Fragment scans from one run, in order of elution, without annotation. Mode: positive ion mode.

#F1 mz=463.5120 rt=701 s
- STRONG, above 15% of base peak: 411.753 / 411.676 / 355.240 / 355.228 / 355.216 / 355.204 / 229.186 / 133.102 / 133.095 / 133.087

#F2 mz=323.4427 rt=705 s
- STRONG, above 15% of base peak: 237.128 / 203.074 / 171.101 / 157.095 / 123.077 / 111.083 / 110.055 / 109.111 / 107.090 / 102.121

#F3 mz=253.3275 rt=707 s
- STRONG, above 15% of base peak: 197.135 / 195.108 / 189.043 / 173.954 / 161.043 / 159.107 / 157.995 / 141.073 / 129.074 / 119.087

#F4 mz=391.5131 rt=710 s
- STRONG, above 15% of base peak: 375.290 / 250.162 / 249.149 / 211.144 / 175.112 / 135.117 / 109.104 / 107.077 / 95.091 / 95.085

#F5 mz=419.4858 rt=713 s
- STRONG, above 15% of base peak: 411.753 / 411.676 / 254.966 / 252.963 / 242.033 / 241.026 / 160.971 / 158.979 / 156.983 / 107.084

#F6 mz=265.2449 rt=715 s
- STRONG, above 15% of base peak: 197.135 / 177.084 / 171.958 / 161.051 / 145.060 / 135.117 / 135.029 / 109.038 / 107.084 / 95.079

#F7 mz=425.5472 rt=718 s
- STRONG, above 15% of base peak: 411.676 / 298.173 / 187.075 / 187.066 / 185.126 / 173.092 / 121.098 / 95.091 / 95.085 / 95.079

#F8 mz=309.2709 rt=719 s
- STRONG, above 15% of base peak: 223.140 / 223.131 / 202.161 / 161.132 / 159.115 / 135.132 / 100.072 / 95.091 / 95.085 / 95.079

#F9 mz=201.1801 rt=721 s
- STRONG, above 15% of base peak: 155.895 / 154.069 / 136.954 / 129.052 / 123.077 / 103.067 / 95.085 / 95.079 / 95.072

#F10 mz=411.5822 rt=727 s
- STRONG, above 15% of base peak: 353.268 / 175.112 / 173.100 / 173.092 / 145.099 / 135.088 / 135.080 / 135.073 / 109.097 / 109.091

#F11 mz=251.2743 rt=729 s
- STRONG, above 15% of base peak: 217.119 / 179.067 / 155.072 / 155.064 / 147.087 / 147.079 / 141.057 / 121.063 / 105.069 / 97.070

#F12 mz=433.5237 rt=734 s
- STRONG, above 15% of base peak: 411.753 / 411.676 / 360.659 / 355.288 / 354.271 / 230.158 / 191.101 / 151.080 / 135.073 / 133.095

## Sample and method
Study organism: Fungi
Mass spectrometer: micrOTOF
Preparation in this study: Crude extracts of fungal pure cultures analysed by UPLC-HR-ESI-MS/MS on a micrOTOF instrument.
This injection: method: UPLC-HR-ESI-MS/MS micrOTOF; material: crude extract of pure culture; setting: root endosphere of plants, Europe
Data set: Metabolomics-based chemotaxonomy of root endophytic fungi - UPLC-HR-ESI-MS/MS dataset
